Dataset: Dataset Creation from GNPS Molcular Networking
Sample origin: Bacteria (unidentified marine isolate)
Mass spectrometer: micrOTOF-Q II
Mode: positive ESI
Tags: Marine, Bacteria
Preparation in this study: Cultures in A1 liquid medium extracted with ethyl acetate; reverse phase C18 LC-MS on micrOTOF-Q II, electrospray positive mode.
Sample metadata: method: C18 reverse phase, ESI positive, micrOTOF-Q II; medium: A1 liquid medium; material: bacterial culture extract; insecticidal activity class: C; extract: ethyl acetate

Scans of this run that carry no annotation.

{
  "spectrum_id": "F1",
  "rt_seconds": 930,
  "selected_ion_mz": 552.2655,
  "mz": [120.058, 155.071, 241.111, 271.073, 277.130, 298.176, 327.134, 343.162, 345.154, 358.014, 359.163, 363.166, 364.365, 366.169, 368.075, 378.212, 431.185, 440.073, 449.193, 450.205, 464.185, 477.144, 481.287, 520.278, 535.292, 536.194, 549.325, 550.203],
  "height": [9, 12, 12, 14, 20, 11, 10, 10, 91, 11, 16, 100, 10, 12, 12, 11, 31, 9, 12, 9, 10, 13, 15, 9, 14, 11, 16, 10]
}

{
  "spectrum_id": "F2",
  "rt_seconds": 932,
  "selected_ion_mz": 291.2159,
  "mz": [108.090, 115.074, 117.055, 121.093, 135.036, 141.066, 149.111, 258.084, 261.107, 274.030, 274.146, 277.118, 288.275, 289.294],
  "height": [34, 48, 49, 28, 38, 46, 30, 32, 31, 35, 34, 40, 24, 100]
}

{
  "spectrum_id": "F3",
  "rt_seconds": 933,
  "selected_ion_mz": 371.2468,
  "mz": [105.066, 109.059, 158.047, 184.115, 256.111, 271.079, 272.241, 286.193, 290.160, 292.181, 301.259, 307.156, 311.179, 313.092, 325.175, 335.114, 339.183, 340.184, 341.196, 341.305, 342.201, 345.193, 355.215, 356.221, 357.215, 369.132, 369.324, 371.243],
  "height": [2, 2, 2, 3, 3, 3, 2, 2, 2, 4, 2, 2, 3, 2, 3, 3, 17, 25, 16, 4, 4, 3, 52, 19, 5, 2, 2, 100]
}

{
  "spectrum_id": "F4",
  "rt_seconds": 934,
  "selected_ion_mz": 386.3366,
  "mz": [98.093, 112.132, 130.068, 253.147, 284.045, 284.987, 301.162, 311.152, 323.145, 327.223, 333.234, 337.088, 338.194, 339.145, 339.348, 341.198, 353.182, 354.176, 355.230, 367.220, 369.261, 370.201, 371.199, 372.217, 381.138, 384.170, 384.280, 386.337],
  "height": [7, 3, 3, 2, 3, 2, 3, 3, 5, 3, 3, 4, 6, 2, 3, 3, 5, 6, 5, 9, 3, 40, 17, 7, 2, 3, 3, 100]
}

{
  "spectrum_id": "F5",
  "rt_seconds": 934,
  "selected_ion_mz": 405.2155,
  "mz": [91.047, 257.098, 260.219, 267.114, 270.083, 273.149, 279.168, 288.063, 291.160, 307.149, 316.145, 321.120, 333.180, 347.137, 349.216, 351.223, 355.201, 356.176, 359.204, 367.181, 369.249, 372.246, 374.824, 385.221, 389.225, 390.211, 403.136, 403.237],
  "height": [82, 93, 78, 85, 37, 55, 58, 62, 55, 62, 75, 60, 50, 93, 55, 100, 37, 68, 75, 67, 68, 62, 43, 60, 47, 65, 52, 67]
}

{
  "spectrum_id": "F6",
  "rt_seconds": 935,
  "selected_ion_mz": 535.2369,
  "mz": [113.071, 119.085, 129.073, 137.026, 142.994, 258.148, 277.129, 288.291, 293.049, 305.124, 332.110, 359.305, 367.173, 380.197, 380.320, 389.143, 397.318, 405.165, 417.123, 436.202, 447.128, 488.172, 508.014, 517.235, 518.243, 519.478, 532.454, 533.362],
  "height": [61, 33, 34, 33, 35, 44, 46, 45, 34, 43, 42, 57, 45, 43, 52, 54, 100, 39, 44, 34, 39, 52, 47, 37, 35, 34, 52, 76]
}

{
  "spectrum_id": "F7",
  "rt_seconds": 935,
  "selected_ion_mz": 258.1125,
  "mz": [103.045, 120.065, 121.072, 154.064, 157.132, 255.151, 258.111],
  "height": [13, 14, 24, 13, 6, 16, 100]
}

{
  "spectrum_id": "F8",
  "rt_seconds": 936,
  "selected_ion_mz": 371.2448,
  "mz": [105.083, 112.081, 115.044, 264.060, 280.084, 292.190, 303.132, 309.159, 315.120, 324.195, 325.155, 326.174, 339.184, 340.195, 341.199, 342.196, 351.263, 354.218, 355.215, 356.219, 357.239, 366.852, 369.154, 369.375, 371.249],
  "height": [1, 1, 1, 1, 1, 3, 1, 1, 1, 1, 2, 3, 13, 17, 13, 4, 1, 1, 49, 22, 3, 1, 1, 2, 100]
}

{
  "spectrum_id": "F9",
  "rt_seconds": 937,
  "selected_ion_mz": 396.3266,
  "mz": [98.092, 99.113, 103.046, 107.101, 109.084, 111.058, 119.047, 126.119, 139.040, 147.090, 186.082, 237.854, 251.175, 272.221, 282.895, 319.080, 321.150, 335.113, 338.084, 364.274, 366.299, 376.198, 379.083, 379.185, 380.296, 394.116, 394.312, 396.325],
  "height": [13, 1, 1, 1, 2, 1, 1, 1, 1, 1, 1, 1, 1, 1, 1, 1, 1, 1, 1, 1, 2, 1, 2, 1, 2, 2, 18, 100]
}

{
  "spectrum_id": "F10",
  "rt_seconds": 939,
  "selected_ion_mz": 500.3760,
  "mz": [101.023, 104.055, 116.043, 117.097, 118.093, 264.016, 269.066, 274.222, 290.159, 291.216, 297.150, 308.056, 311.154, 335.066, 350.266, 381.200, 384.076, 419.968, 425.292, 431.244, 445.164, 445.252, 480.336, 481.144, 483.354, 484.382, 491.889, 498.302],
  "height": [42, 38, 44, 96, 34, 33, 40, 44, 50, 83, 33, 43, 34, 32, 33, 41, 35, 38, 33, 42, 37, 42, 41, 31, 89, 66, 50, 100]
}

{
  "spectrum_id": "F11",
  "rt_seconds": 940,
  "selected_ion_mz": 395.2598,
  "mz": [95.053, 98.094, 100.902, 102.007, 107.081, 123.109, 126.122, 134.083, 137.085, 146.049, 147.093, 148.087, 175.107, 271.016, 277.092, 279.213, 292.105, 303.085, 326.894, 329.148, 347.142, 351.331, 367.221, 378.284, 379.282, 380.293, 393.138, 393.251],
  "height": [19, 100, 15, 15, 25, 13, 20, 15, 18, 21, 31, 14, 21, 12, 16, 14, 15, 12, 16, 16, 16, 14, 18, 20, 65, 58, 21, 34]
}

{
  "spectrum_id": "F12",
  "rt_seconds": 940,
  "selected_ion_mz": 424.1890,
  "mz": [91.055, 107.080, 144.110, 147.118, 250.120, 255.150, 261.110, 268.184, 272.120, 273.106, 274.132, 277.210, 280.131, 287.147, 290.137, 295.168, 296.100, 300.162, 305.158, 311.208, 316.270, 328.185, 333.086, 334.209, 404.132, 406.196, 422.236, 424.187],
  "height": [11, 13, 8, 8, 6, 8, 11, 5, 23, 7, 11, 7, 7, 7, 15, 6, 9, 10, 10, 5, 7, 6, 6, 6, 6, 10, 7, 100]
}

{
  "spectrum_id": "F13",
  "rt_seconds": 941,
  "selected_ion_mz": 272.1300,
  "mz": [102.963, 104.034, 105.079, 107.070, 107.989, 117.068, 120.046, 121.009, 121.087, 128.058, 133.084, 134.085, 135.079, 149.096, 155.961, 157.119, 161.149, 166.939, 180.204, 238.003, 243.116, 255.857, 256.083, 257.097, 257.951, 258.126, 258.284, 270.264],
  "height": [21, 39, 35, 64, 48, 98, 56, 35, 48, 52, 69, 75, 100, 41, 28, 29, 58, 45, 27, 38, 26, 28, 87, 42, 59, 35, 31, 56]
}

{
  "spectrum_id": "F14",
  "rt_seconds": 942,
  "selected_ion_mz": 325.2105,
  "mz": [94.060, 96.038, 98.032, 100.067, 104.054, 108.043, 109.043, 110.067, 121.057, 122.066, 123.083, 136.114, 254.052, 266.171, 267.173, 274.045, 280.174, 282.029, 282.114, 283.195, 284.205, 288.045, 294.187, 297.070, 304.181, 307.189, 323.130, 323.222],
  "height": [6, 36, 5, 7, 6, 82, 9, 6, 5, 5, 6, 6, 5, 100, 20, 4, 12, 5, 7, 18, 21, 4, 4, 20, 7, 12, 7, 6]
}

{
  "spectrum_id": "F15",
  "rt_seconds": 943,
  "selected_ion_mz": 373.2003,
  "mz": [104.047, 105.044, 107.049, 120.083, 133.069, 147.098, 171.068, 265.142, 266.150, 267.148, 283.135, 292.186, 295.061, 298.129, 313.165, 314.085, 315.092, 316.073, 339.193, 340.189, 340.960, 341.206, 354.144, 354.234, 355.220, 356.197, 371.251, 373.200],
  "height": [1, 1, 6, 1, 1, 1, 1, 6, 13, 4, 1, 1, 1, 1, 1, 1, 1, 1, 3, 3, 1, 1, 1, 1, 4, 2, 5, 100]
}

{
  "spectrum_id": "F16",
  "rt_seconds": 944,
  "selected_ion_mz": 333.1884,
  "mz": [101.059, 105.099, 107.078, 130.051, 154.909, 225.837, 253.160, 260.091, 268.194, 270.110, 271.224, 272.795, 274.118, 274.258, 281.031, 284.953, 288.100, 288.831, 289.101, 290.149, 311.383, 315.206, 316.087, 316.982, 317.131, 318.195, 331.192, 331.330],
  "height": [100, 52, 26, 46, 11, 37, 10, 43, 18, 44, 32, 14, 31, 14, 9, 9, 41, 11, 10, 38, 14, 16, 24, 27, 25, 57, 45, 37]
}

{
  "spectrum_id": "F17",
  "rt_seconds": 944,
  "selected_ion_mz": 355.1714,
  "mz": [91.051, 97.064, 101.052, 105.066, 107.082, 108.043, 118.079, 129.062, 210.106, 218.982, 255.135, 257.164, 267.176, 269.113, 283.164, 285.148, 293.098, 296.340, 311.171, 323.154, 335.170, 335.294, 337.107, 340.072, 352.738, 353.022, 353.245, 355.173],
  "height": [5, 6, 4, 5, 10, 6, 5, 6, 10, 4, 6, 4, 5, 7, 6, 5, 7, 6, 4, 5, 5, 5, 3, 4, 3, 6, 7, 100]
}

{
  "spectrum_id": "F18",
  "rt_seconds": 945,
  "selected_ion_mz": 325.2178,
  "mz": [94.064, 96.039, 98.056, 106.067, 108.044, 109.054, 110.069, 122.081, 129.041, 132.063, 141.078, 155.081, 157.079, 158.053, 164.104, 179.057, 265.172, 266.174, 267.177, 275.068, 280.184, 281.178, 283.195, 293.086, 294.210, 297.067, 323.066, 323.210],
  "height": [4, 32, 3, 5, 50, 6, 4, 6, 4, 3, 3, 3, 3, 5, 10, 4, 5, 69, 9, 3, 100, 10, 14, 3, 5, 16, 4, 8]
}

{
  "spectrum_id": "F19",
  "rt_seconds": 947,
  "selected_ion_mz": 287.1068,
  "mz": [93.062, 94.029, 98.055, 102.048, 103.054, 104.045, 105.053, 106.088, 107.069, 108.043, 112.037, 113.047, 118.063, 119.058, 120.079, 121.081, 123.029, 130.067, 135.088, 140.028, 160.048, 241.096, 255.103, 255.187, 257.090, 268.267, 270.113, 285.167],
  "height": [3, 10, 8, 5, 57, 6, 3, 6, 5, 3, 41, 4, 4, 4, 100, 11, 2, 3, 4, 13, 6, 3, 3, 3, 4, 3, 3, 3]
}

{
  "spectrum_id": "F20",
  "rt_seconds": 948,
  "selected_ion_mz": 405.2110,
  "mz": [101.059, 102.052, 108.046, 112.097, 120.040, 150.068, 219.118, 267.161, 268.116, 281.135, 288.130, 290.120, 297.134, 299.068, 300.228, 315.110, 317.834, 319.105, 336.091, 360.053, 371.271, 374.909, 386.274, 388.259, 391.151, 391.290, 403.022, 403.247],
  "height": [100, 15, 19, 15, 11, 15, 13, 11, 14, 16, 5, 13, 8, 11, 11, 17, 8, 11, 13, 15, 7, 7, 5, 10, 16, 14, 8, 15]
}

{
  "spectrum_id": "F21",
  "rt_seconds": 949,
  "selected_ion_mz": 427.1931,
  "mz": [98.095, 109.093, 121.059, 129.062, 132.104, 272.146, 277.191, 302.077, 308.169, 309.129, 310.136, 327.139, 328.148, 330.037, 346.272, 354.107, 355.205, 356.234, 385.318, 392.102, 392.201, 393.109, 394.167, 394.694, 409.062, 410.117, 425.244, 427.194],
  "height": [1, 1, 1, 1, 1, 1, 1, 1, 1, 15, 2, 18, 3, 1, 1, 1, 1, 1, 1, 1, 1, 1, 1, 1, 1, 1, 1, 100]
}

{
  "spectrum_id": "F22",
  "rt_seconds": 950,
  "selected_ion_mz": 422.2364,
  "mz": [101.057, 102.058, 105.052, 119.065, 269.143, 287.150, 288.148, 305.162, 387.200],
  "height": [100, 5, 2, 2, 2, 21, 8, 14, 3]
}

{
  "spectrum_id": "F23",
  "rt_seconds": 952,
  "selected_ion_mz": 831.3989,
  "mz": [309.126, 310.137, 327.139, 328.138, 341.164, 427.191, 428.199, 429.201],
  "height": [10, 8, 9, 3, 5, 100, 54, 9]
}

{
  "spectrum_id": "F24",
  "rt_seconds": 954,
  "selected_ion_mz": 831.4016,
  "mz": [309.129, 310.132, 341.155, 342.153, 427.191, 428.197, 429.202],
  "height": [7, 3, 7, 3, 100, 56, 12]
}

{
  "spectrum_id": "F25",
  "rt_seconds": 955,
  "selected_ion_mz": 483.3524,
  "mz": [96.072, 109.102, 118.094, 124.047, 132.075, 181.112, 269.091, 288.107, 293.047, 304.167, 311.192, 326.046, 327.149, 331.164, 350.077, 375.069, 387.200, 398.341, 411.213, 421.186, 432.216, 437.158, 450.157, 457.663, 460.793, 465.191, 479.913, 481.277],
  "height": [32, 27, 27, 21, 50, 30, 24, 37, 49, 50, 25, 36, 36, 31, 13, 22, 36, 15, 53, 13, 38, 27, 27, 36, 23, 15, 13, 100]
}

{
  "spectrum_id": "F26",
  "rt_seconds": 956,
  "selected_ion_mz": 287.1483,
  "mz": [91.052, 91.889, 93.066, 103.054, 106.086, 107.044, 112.046, 117.055, 118.069, 120.083, 121.073, 122.073, 135.020, 137.073, 140.047, 151.079, 180.176, 257.087, 258.103, 264.725, 268.109, 271.043, 271.167, 271.281, 271.875, 285.197, 285.297],
  "height": [12, 7, 21, 31, 100, 9, 24, 13, 15, 64, 17, 13, 20, 7, 10, 20, 12, 20, 10, 8, 9, 25, 18, 9, 4, 11, 9]
}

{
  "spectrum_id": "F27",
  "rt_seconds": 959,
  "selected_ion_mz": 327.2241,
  "mz": [93.053, 105.009, 106.061, 112.073, 114.078, 117.052, 140.068, 146.068, 266.140, 268.061, 269.103, 272.150, 279.137, 280.146, 281.085, 281.170, 284.224, 285.216, 286.158, 297.060, 302.140, 310.173, 310.260, 312.110, 323.164, 325.124, 325.225, 327.221],
  "height": [4, 4, 8, 100, 6, 6, 27, 6, 6, 5, 5, 4, 5, 8, 7, 14, 8, 17, 8, 7, 7, 6, 6, 11, 4, 7, 6, 11]
}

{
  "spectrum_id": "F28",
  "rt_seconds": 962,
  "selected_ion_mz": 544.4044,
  "mz": [107.046, 261.142, 263.036, 272.126, 292.112, 302.067, 313.131, 328.059, 328.304, 335.146, 361.286, 367.261, 368.262, 373.222, 378.225, 381.151, 384.220, 398.216, 400.201, 410.315, 412.102, 417.247, 421.137, 447.150, 474.215, 526.251, 528.372, 542.362],
  "height": [52, 68, 64, 52, 59, 59, 56, 59, 92, 52, 64, 57, 57, 76, 81, 100, 75, 73, 56, 52, 60, 59, 52, 64, 76, 78, 64, 71]
}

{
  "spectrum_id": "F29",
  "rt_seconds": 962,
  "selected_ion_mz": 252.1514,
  "mz": [94.028, 95.055, 102.041, 103.058, 104.051, 105.074, 107.085, 108.070, 112.040, 113.038, 117.080, 120.066, 121.053, 122.016, 122.078, 123.089, 128.059, 129.046, 130.067, 131.011, 133.077, 135.092, 143.076, 158.103, 159.092, 207.117],
  "height": [5, 7, 6, 24, 20, 6, 7, 5, 58, 13, 7, 7, 6, 8, 14, 30, 6, 13, 100, 5, 3, 12, 5, 6, 6, 14]
}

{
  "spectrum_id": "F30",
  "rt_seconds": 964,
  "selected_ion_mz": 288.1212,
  "mz": [44.955, 102.045, 104.045, 129.113, 133.089, 139.057, 142.060, 155.076, 160.074, 161.121, 190.094, 223.122, 230.065, 240.800, 253.193, 254.072, 255.104, 256.103, 257.067, 258.071, 259.069, 260.077, 270.107, 271.091, 272.093, 273.099, 274.106, 288.121],
  "height": [1, 1, 1, 1, 1, 1, 1, 1, 1, 1, 1, 1, 1, 1, 1, 1, 1, 2, 12, 2, 1, 1, 1, 1, 14, 15, 2, 100]
}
